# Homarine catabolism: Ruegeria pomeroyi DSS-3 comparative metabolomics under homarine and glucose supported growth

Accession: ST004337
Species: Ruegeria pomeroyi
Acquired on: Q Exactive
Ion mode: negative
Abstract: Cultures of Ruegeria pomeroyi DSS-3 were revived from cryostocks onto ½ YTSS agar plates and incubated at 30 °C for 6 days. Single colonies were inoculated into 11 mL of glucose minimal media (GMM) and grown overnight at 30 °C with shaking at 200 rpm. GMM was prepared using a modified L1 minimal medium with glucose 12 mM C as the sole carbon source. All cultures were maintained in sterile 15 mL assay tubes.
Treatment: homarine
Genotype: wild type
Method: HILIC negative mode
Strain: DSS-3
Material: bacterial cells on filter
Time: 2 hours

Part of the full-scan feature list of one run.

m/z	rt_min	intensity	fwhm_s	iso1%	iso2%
71.0126	18.46	4.6e4	9	-	-
174.0666	18.46	4.6e4	18	-	-
103.0388	18.46	4.0e4	40	-	-
165.0406	18.46	3.9e4	17	-	-
182.0563	18.46	3.6e4	10	-	-
142.0402	18.46	3.3e4	11	-	-
198.0779	18.48	8.8e4	16	-	-
135.0665	18.48	4.9e4	16	-	-
226.8211	18.48	4.5e4	13	-	-
146.0544	18.48	4.4e4	23	-	-
157.0112	18.49	4.4e4	57	-	-
214.0804	18.51	1.1e5	62	-	-
112.0392	18.51	4.4e4	20	-	-
107.0371	18.51	4.3e4	25	-	-
61.0163	18.53	6.0e4	5	-	-
141.0295	18.53	4.4e4	21	-	-
115.0138	18.53	4.1e4	19	-	-
99.0552	18.53	3.5e4	9	-	-
61.0087	18.54	4.7e4	21	-	-
97.0031	18.54	3.4e4	8	-	-
101.0596	18.56	1.5e5	88	-	-
185.0825	18.56	4.7e4	13	-	-
66.0085	18.57	2.5e5	9	-	-
100.9844	18.57	1.5e5	48	-	-
152.0456	18.57	1.2e5	18	-	-
160.0620	18.57	7.4e4	11	-	-
176.0458	18.57	4.7e4	25	-	-
180.0773	18.57	3.2e4	10	-	-
191.0568	18.59	6.6e4	20	-	-
203.0934	18.59	4.7e4	7	-	-
147.0303	18.59	4.7e4	18	-	-
196.0623	18.59	3.5e4	15	-	-
158.0715	18.59	3.1e4	5	-	-
95.9790	18.62	2.1e5	258	-	-
237.1242	18.65	4.7e4	38	-	-
197.9571	18.65	3.2e4	11	-	-
238.9484	18.67	3.3e4	8	-	-
228.0696	18.68	3.6e4	8	-	-
176.0821	18.70	3.7e4	30	-	-
213.0879	18.72	3.2e4	12	-	-
214.0813	18.73	9.9e4	12	-	-
61.0166	18.73	6.9e4	12	-	-
61.0149	18.73	6.4e4	42	-	-
80.0105	18.73	6.1e4	80	-	-
103.0388	18.73	3.2e4	19	-	-
222.9146	18.75	7.4e4	7	-	-
100.9449	18.75	3.7e4	18	-	-
276.9317	18.75	3.6e4	18	-	-
71.0126	18.76	3.1e4	10	-	-
174.0777	18.78	3.5e4	11	-	-
134.9809	18.78	3.2e4	11	-	-
115.0025	18.78	3.2e4	17	-	-
132.0192	18.78	3.2e4	7	-	-
210.0781	18.79	5.8e4	45	-	-
204.0886	18.81	3.9e4	23	-	-
82.9597	18.83	4.5e4	29	-	-
61.0266	18.86	3.8e4	28	-	-
116.9584	18.87	3.5e4	19	-	-
61.0088	18.90	4.5e4	14	-	-
84.0272	18.90	4.5e4	70	-	-
115.0501	18.92	3.6e4	18	-	-
320.8957	18.92	3.2e4	12	-	-
90.0085	18.97	1.4e5	8	-	-
173.0460	18.97	1.1e5	28	-	-
225.0889	18.97	5.2e4	20	-	-
151.0504	18.97	5.1e4	48	-	-
213.0890	18.97	5.0e4	17	-	-
196.0621	18.97	4.0e4	18	-	-
159.0303	18.97	3.4e4	9	-	-
199.0620	18.97	3.3e4	9	-	-
149.0347	18.97	3.1e4	9	-	-
61.0035	18.98	5.6e4	15	-	-
226.8198	18.98	4.4e4	104	-	-
220.9358	19.00	3.7e4	22	-	-
134.9597	19.00	3.5e4	29	-	-
71.0125	19.00	3.4e4	6	-	-
194.9392	19.02	3.4e4	15	-	-
176.0821	19.02	3.1e4	9	-	-
61.0085	19.03	5.0e4	12	-	-
164.0650	19.03	3.7e4	6	-	-
155.0583	19.03	3.7e4	14	-	-
99.0075	19.03	3.2e4	9	-	-
61.0164	19.05	5.4e4	6	-	-
144.9745	19.05	4.3e4	58	-	-
115.0057	19.05	3.7e4	23	-	-
108.0191	19.06	1.2e5	11	-	-
248.9732	19.06	4.3e4	129	-	-
165.0405	19.06	4.2e4	21	-	-
258.9211	19.08	7.4e4	47	-	-
137.0458	19.08	4.9e4	40	-	-
155.0452	19.08	3.4e4	15	-	-
85.0395	19.11	3.8e4	18	-	-
173.9567	19.11	3.4e4	17	-	-
160.0507	19.16	1.0e5	16	-	-
174.0665	19.16	6.5e4	6	-	-
76.9868	19.16	6.5e4	25	-	-
151.0615	19.16	5.9e4	28	-	-
72.9919	19.16	5.4e4	61	-	-
146.0544	19.16	4.8e4	28	-	-
188.0571	19.16	4.4e4	30	-	-
